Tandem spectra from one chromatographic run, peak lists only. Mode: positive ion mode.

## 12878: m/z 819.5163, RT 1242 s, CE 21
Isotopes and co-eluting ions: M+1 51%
peakList = [(102.128, 897), (156.174, 999), (227.836, 805), (371.117, 851), (373.230, 913), (471.252, 863), (597.511, 754)]

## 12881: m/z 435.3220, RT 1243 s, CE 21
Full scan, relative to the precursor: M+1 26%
peakList = [(148.878, 456), (177.184, 473), (222.985, 554), (236.991, 443), (374.662, 441), (435.326, 999)]

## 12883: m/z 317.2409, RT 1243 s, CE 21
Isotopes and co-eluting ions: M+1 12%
peakList = [(57.995, 75), (72.937, 75), (102.128, 999), (219.271, 70)]

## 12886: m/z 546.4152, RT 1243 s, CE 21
peakList = [(64.038, 278), (116.956, 284), (156.138, 999), (202.089, 518), (246.274, 310), (256.194, 312), (398.242, 356), (485.992, 375), (527.843, 286)]

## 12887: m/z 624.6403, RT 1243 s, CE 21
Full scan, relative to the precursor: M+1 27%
peakList = [(85.929, 160), (88.112, 999), (172.860, 161), (234.143, 165), (327.829, 180), (400.095, 184), (513.258, 199), (514.258, 240), (524.203, 188), (548.837, 175)]

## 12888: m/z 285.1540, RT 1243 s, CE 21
peakList = [(59.072, 63), (116.966, 373), (159.013, 431), (199.045, 73), (201.060, 404), (213.038, 66), (241.092, 254), (243.107, 691), (285.154, 999)]

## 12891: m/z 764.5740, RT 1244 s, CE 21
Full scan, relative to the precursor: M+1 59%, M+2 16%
peakList = [(102.128, 999), (764.574, 367)]

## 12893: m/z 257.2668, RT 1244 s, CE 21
peakList = [(125.107, 11), (130.982, 17), (195.013, 29), (257.267, 999)]

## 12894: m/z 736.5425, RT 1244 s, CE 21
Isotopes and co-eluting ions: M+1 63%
peakList = [(85.936, 28), (102.128, 39), (383.104, 34), (495.267, 33), (551.332, 69), (607.391, 123), (663.072, 27), (663.460, 70), (736.543, 999)]

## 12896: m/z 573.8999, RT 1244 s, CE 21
peakList = [(165.051, 947), (350.414, 999), (395.044, 942), (427.036, 863), (451.692, 784), (561.071, 914)]

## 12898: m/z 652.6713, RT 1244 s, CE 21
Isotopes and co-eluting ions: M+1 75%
peakList = [(88.112, 999), (158.964, 181), (324.805, 156), (426.005, 145), (483.554, 152)]

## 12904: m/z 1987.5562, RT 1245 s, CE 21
peakList = [(202.066, 999), (202.090, 769), (267.492, 458), (311.189, 474), (316.616, 482), (329.450, 440), (391.306, 473), (994.176, 490), (1309.822, 466), (1394.981, 475), (1658.051, 528)]

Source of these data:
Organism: Homo sapiens; human cytomegalovirus
Instrument: Thermo Orbitrap Exploris 240
Preparation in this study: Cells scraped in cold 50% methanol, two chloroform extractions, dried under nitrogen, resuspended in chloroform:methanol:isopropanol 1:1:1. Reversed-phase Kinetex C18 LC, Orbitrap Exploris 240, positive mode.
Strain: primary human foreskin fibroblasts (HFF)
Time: 72 hours post infection
Method: positive mode, reversed phase C18
Material: cultured primary fibroblast cells
Treatment: HCMV infection with vehicle (water)
Data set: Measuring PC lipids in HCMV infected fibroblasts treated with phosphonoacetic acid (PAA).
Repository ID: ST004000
